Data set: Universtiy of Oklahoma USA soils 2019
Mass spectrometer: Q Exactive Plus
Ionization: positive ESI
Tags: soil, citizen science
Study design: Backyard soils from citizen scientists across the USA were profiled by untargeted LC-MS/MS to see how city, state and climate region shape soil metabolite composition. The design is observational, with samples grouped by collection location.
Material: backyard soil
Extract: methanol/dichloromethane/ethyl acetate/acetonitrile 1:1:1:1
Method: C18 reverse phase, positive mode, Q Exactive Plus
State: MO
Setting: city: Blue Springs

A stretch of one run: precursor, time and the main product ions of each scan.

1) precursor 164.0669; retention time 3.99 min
HIGH: 100.0246
MID: 141.0247,118.0349,82.0141,123.0401,140.9824
LOW: 140.0298,141.0507,81.9455,164.0699,117.9663,102.0912,120.1021,56.9655,84.9599,118.0653,91.0545,135.1040,96.1342,133.0182

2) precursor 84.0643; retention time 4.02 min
HIGH: 56.0502
LOW: 55.9613

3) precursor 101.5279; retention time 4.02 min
HIGH: 56.9654,79.0183
MID: 70.0131,88.0235
LOW: 61.0078

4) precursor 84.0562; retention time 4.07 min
HIGH: 56.0502,84.0559
LOW: 80.0750

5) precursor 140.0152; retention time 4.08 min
HIGH: 74.0970
MID: 56.9654,116.9653
LOW: 114.0889,116.9724,57.9355,80.9454,90.9348

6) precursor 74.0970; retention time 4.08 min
HIGH: 74.0969
MID: 56.0502,57.0342
LOW: 57.0706,71.0201

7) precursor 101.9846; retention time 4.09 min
HIGH: 56.9655,79.0184
MID: 88.0236
LOW: 70.0131

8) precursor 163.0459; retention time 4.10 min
HIGH: 140.0297,163.0458
MID: 139.9820,116.9663,80.9456
LOW: 122.0191,138.0340,84.9602,98.9560,145.0647,117.0698,105.0335,56.9655,76.9285

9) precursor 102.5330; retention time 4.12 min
HIGH: 56.9655,79.0183
MID: 88.0235,70.0131
LOW: 97.0287

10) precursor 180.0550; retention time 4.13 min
HIGH: 56.9655
MID: 97.9916,174.9848,116.0021
LOW: 54.0346,156.9740,139.0181,159.9918,170.0127,103.0070,134.0128,84.9602

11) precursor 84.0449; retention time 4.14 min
HIGH: 84.0448
MID: 56.0502
LOW: 60.9586,55.0550

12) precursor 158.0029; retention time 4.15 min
HIGH: 125.0025,97.0079,106.9921
MID: 78.9976,148.0181
LOW: 130.0076,120.0236,56.9655,112.1123,158.0025,112.0762,60.9871,113.0601,102.0130,74.0242

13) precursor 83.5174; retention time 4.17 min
HIGH: 56.0502
MID: 69.0936,73.0394

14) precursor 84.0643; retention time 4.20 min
HIGH: 56.0502
LOW: 57.0706

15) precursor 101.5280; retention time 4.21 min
HIGH: 56.9655,79.0184
MID: 70.0131,88.0236
LOW: 61.0078,59.0610

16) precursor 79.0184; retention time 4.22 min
HIGH: 79.0218,63.9984
MID: 71.2687,61.0114
LOW: 76.5195,73.6284,54.6907,53.9033,51.1232

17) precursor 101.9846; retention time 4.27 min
HIGH: 56.9655,79.0183
MID: 88.0235,70.0131

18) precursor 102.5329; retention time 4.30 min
HIGH: 56.9655,79.0183
MID: 88.0235
LOW: 70.0132,56.0653

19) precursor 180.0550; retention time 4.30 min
HIGH: 56.9655
MID: 97.9916,174.9847,116.0020
LOW: 54.0346,139.0176,159.9919,156.9738,103.0070,170.0124,84.9602

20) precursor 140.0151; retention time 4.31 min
HIGH: 74.0969
MID: 56.9655
LOW: 116.9722,116.9660,114.0891,80.9454,73.0402

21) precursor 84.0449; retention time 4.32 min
HIGH: 84.0448
MID: 56.0501
LOW: 60.9584

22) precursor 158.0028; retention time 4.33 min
HIGH: 125.0025,97.0079,106.9921
MID: 78.9975,130.0078,148.0183
LOW: 120.0236,56.9655,112.1123,112.0760,158.0027,115.0466,95.0495,74.0241,70.0659,60.9871

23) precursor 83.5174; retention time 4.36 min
HIGH: 56.0502
MID: 73.0413,55.0552,56.9516

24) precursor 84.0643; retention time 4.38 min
HIGH: 56.0502
LOW: 67.0547,60.9583

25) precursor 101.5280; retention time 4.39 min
HIGH: 56.9654,79.0183
MID: 70.0131,88.0235
LOW: 61.0078,59.0610,97.9916

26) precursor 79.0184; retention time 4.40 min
HIGH: 79.0217,63.9984
MID: 61.0112,71.2679
LOW: 62.0193,53.5941,52.2664,66.2279,54.0500

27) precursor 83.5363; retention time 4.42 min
HIGH: 56.0503
MID: 77.9717,73.0385

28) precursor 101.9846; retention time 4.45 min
HIGH: 56.9655,79.0183
MID: 88.0235,70.0131

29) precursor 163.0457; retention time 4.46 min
HIGH: 140.0297,163.0456
MID: 139.9821,116.9662,105.0338
LOW: 80.9455,138.0343,122.0189,84.9600,98.9561,76.9285,145.0644,117.0700

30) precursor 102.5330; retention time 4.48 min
HIGH: 56.9655
MID: 79.0184,88.0235
LOW: 70.0131

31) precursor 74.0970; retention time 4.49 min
HIGH: 74.0969
MID: 56.0501,57.0342
LOW: 57.0705,59.9754,53.0825

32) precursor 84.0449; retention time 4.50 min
HIGH: 84.0448
MID: 56.0502
LOW: 60.9584,60.9531

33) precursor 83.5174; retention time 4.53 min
HIGH: 56.0502
MID: 70.8341,51.4930,75.6251,50.7766

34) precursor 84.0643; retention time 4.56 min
HIGH: 56.0501

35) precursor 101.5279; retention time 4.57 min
HIGH: 56.9655,79.0183
MID: 70.0131,88.0235
LOW: 61.0078,59.0610,97.9916

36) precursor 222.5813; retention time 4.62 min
HIGH: 176.9805,199.9964
MID: 56.9655,202.0387,188.0229,103.0069,54.0345,194.9914,184.0280
LOW: 181.9859,170.0122,163.0178,121.0173,158.9697,171.9916,84.9965,125.9863,97.9917,182.0119,174.9849,107.9759,140.0017

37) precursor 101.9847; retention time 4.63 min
HIGH: 56.9655,79.0184
MID: 88.0236,70.0131
LOW: 70.9495

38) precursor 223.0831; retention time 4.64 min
HIGH: 176.9805,199.9965,56.9655
MID: 202.0387,188.0230,103.0070,54.0346,184.0280,194.9913
LOW: 163.0178,121.0173,181.9860,170.0124,84.9965,158.9697,171.9917,125.9864,97.9917,182.0117,140.0020,107.9759,174.9849

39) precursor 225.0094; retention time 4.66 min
HIGH: 178.9767,201.9927,60.9583
MID: 206.0319,106.9998,192.0158,176.9805,54.0345,125.0103,196.9882,188.0209,129.9792,162.0051,101.9501,199.9971
LOW: 174.0046,160.9868,167.0105,210.0262,177.9806,183.9827,119.9608

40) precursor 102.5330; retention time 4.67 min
HIGH: 56.9655,79.0184
MID: 88.0235
LOW: 70.0132,71.0667,71.0702

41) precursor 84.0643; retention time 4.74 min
HIGH: 56.0502
LOW: 72.0055,77.0888,67.0550

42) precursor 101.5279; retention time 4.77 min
HIGH: 56.9655,79.0183
MID: 70.0131,88.0235
LOW: 59.0610,61.0077,97.9915

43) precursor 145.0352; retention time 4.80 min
HIGH: 122.0193
MID: 145.0350,97.0079
LOW: 78.9975,60.9871,121.9663,104.0088,140.0293,84.9601,62.9298,120.0237

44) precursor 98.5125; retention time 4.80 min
HIGH: 56.9655
LOW: 70.0657

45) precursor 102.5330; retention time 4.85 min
HIGH: 56.9655
MID: 79.0184,88.0236,70.0130
LOW: 97.0291

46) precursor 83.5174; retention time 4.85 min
HIGH: 56.0502,71.1701
MID: 55.0550

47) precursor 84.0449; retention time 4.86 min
HIGH: 84.0449
MID: 56.0502

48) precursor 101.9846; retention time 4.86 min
HIGH: 56.9655,79.0184
MID: 88.0235,70.0132

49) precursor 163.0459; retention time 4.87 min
HIGH: 140.0297,163.0457
MID: 139.9821,116.9663
LOW: 138.0340,80.9457,122.0190,105.0338,84.9601,56.9655,117.0700,98.9561,97.0078

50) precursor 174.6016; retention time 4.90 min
HIGH: 84.9601
MID: 92.9500,113.9638,58.9611,99.9874,122.0192,56.9655,141.9583,148.0882,102.9704,151.0177,123.0225,159.9689,99.0036
LOW: 125.9862,150.0141,110.9602,143.9966,72.9376,133.0072,137.0818,163.0930

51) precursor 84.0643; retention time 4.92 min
HIGH: 56.0501

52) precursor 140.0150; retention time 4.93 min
HIGH: 74.0969
MID: 56.9655,116.9719
LOW: 114.0891,116.9650,57.9354

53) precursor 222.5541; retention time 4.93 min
HIGH: 176.9804,199.9964
MID: 56.9655,194.9912
LOW: 181.9856,158.9697,202.0384,97.9916,103.0070,188.0229,174.9847,54.0345,171.9916,184.0277,170.0124,122.0091,82.9955,113.0038,121.0176,114.0117,163.0177,85.0112

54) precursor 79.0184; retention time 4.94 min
HIGH: 79.0217,63.9984
MID: 61.0114
LOW: 71.4480,70.3751,54.7190

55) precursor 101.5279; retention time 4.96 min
HIGH: 56.9655,79.0183
MID: 70.0131,88.0235
LOW: 59.0610,61.0079,97.9916

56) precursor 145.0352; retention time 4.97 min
HIGH: 122.0193
MID: 145.0352,97.0079
LOW: 78.9975,121.9663,60.9871,104.0088,140.0299,84.9602,62.9296,120.0235,103.9557,80.9932

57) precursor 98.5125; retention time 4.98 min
HIGH: 56.9655
LOW: 70.9336

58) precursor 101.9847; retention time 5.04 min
HIGH: 56.9655,79.0184
MID: 88.0236,70.0131
LOW: 97.0287

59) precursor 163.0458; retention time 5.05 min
HIGH: 140.0297,163.0457
MID: 139.9821,116.9663
LOW: 138.0341,122.0191,80.9456,84.9601,105.0338,98.9560,56.9655

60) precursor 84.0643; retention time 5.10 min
HIGH: 56.0502
MID: 70.0742
